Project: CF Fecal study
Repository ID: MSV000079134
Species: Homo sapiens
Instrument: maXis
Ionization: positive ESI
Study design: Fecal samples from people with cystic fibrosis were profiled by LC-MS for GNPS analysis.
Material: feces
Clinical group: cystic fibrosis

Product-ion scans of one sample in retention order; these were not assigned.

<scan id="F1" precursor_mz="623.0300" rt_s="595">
<mz>208.964 245.936 287.952 289.938 329.956 349.965 353.960 413.978 416.980 455.981 475.996 477.992 540.008 558.016 620.441 623.028</mz>
<intensity>180 266 260 290 177 191 298 226 175 312 201 260 730 483 169 999</intensity>
</scan>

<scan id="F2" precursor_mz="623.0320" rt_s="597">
<mz>267.207 274.928 321.144 331.958 364.192 377.189 382.194 415.973 427.397 475.997 477.989 540.007 558.012 559.040 598.410 603.528 619.474 623.030</mz>
<intensity>168 145 179 133 143 131 234 170 140 167 434 714 517 128 236 149 260 999</intensity>
</scan>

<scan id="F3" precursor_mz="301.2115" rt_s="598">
<mz>103.074 110.103 131.104 136.117 153.126 239.234 240.238 257.247 258.251 259.254 275.255 276.262 277.268 301.211</mz>
<intensity>38 55 56 53 37 111 202 240 999 224 86 127 63 423</intensity>
</scan>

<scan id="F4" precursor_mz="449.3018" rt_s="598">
<mz>151.075 152.080 165.087 167.069 169.024 177.094 191.105 299.236 429.336 431.351 446.321 447.289 447.338 449.302</mz>
<intensity>190 46 30 41 43 45 62 41 63 36 45 56 31 999</intensity>
</scan>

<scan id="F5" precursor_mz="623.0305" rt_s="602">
<mz>186.968 245.937 247.927 287.944 291.937 309.952 329.955 331.954 351.957 353.958 393.975 415.974 455.983 475.995 477.993 540.006 558.012 623.033</mz>
<intensity>242 238 236 346 175 212 212 175 171 188 329 173 521 335 339 999 350 744</intensity>
</scan>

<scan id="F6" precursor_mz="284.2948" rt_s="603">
<mz>282.280 284.294</mz>
<intensity>24 999</intensity>
</scan>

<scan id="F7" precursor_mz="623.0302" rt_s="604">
<mz>125.995 246.921 248.981 289.944 331.960 339.285 351.964 371.949 373.961 393.972 457.981 477.992 494.001 540.007 541.010 558.016 621.501 623.032</mz>
<intensity>161 297 154 392 224 222 371 152 215 357 180 486 159 514 177 182 210 999</intensity>
</scan>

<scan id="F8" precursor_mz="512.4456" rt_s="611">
<mz>142.032 150.127 162.129 196.133 208.135 209.134 254.284 466.437 509.586 510.431 510.558 512.446</mz>
<intensity>47 39 58 245 145 42 85 59 36 84 278 999</intensity>
</scan>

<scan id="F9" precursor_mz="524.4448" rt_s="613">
<mz>168.042 176.141 222.151 236.164 400.319 401.333 478.445 522.554 522.594 524.446</mz>
<intensity>63 58 98 58 51 42 68 72 210 999</intensity>
</scan>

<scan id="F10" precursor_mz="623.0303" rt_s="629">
<mz>174.097 290.923 291.937 329.957 339.287 353.953 391.973 393.967 413.980 415.975 455.984 457.989 475.988 477.990 540.009 558.018 623.027</mz>
<intensity>196 342 327 354 651 348 294 470 196 309 589 348 277 654 740 413 999</intensity>
</scan>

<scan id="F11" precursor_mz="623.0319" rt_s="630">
<mz>245.930 291.934 311.941 333.959 351.960 352.021 393.971 395.974 415.976 455.994 475.990 477.998 540.005 541.015 558.021 576.442 603.532 623.031</mz>
<intensity>329 315 293 329 497 440 471 368 408 711 999 568 790 364 653 395 338 999</intensity>
</scan>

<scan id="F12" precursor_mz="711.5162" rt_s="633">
<mz>155.083 306.282 337.234 338.237 568.529 569.524 570.531 709.546 711.516</mz>
<intensity>43 47 619 83 106 52 83 119 999</intensity>
</scan>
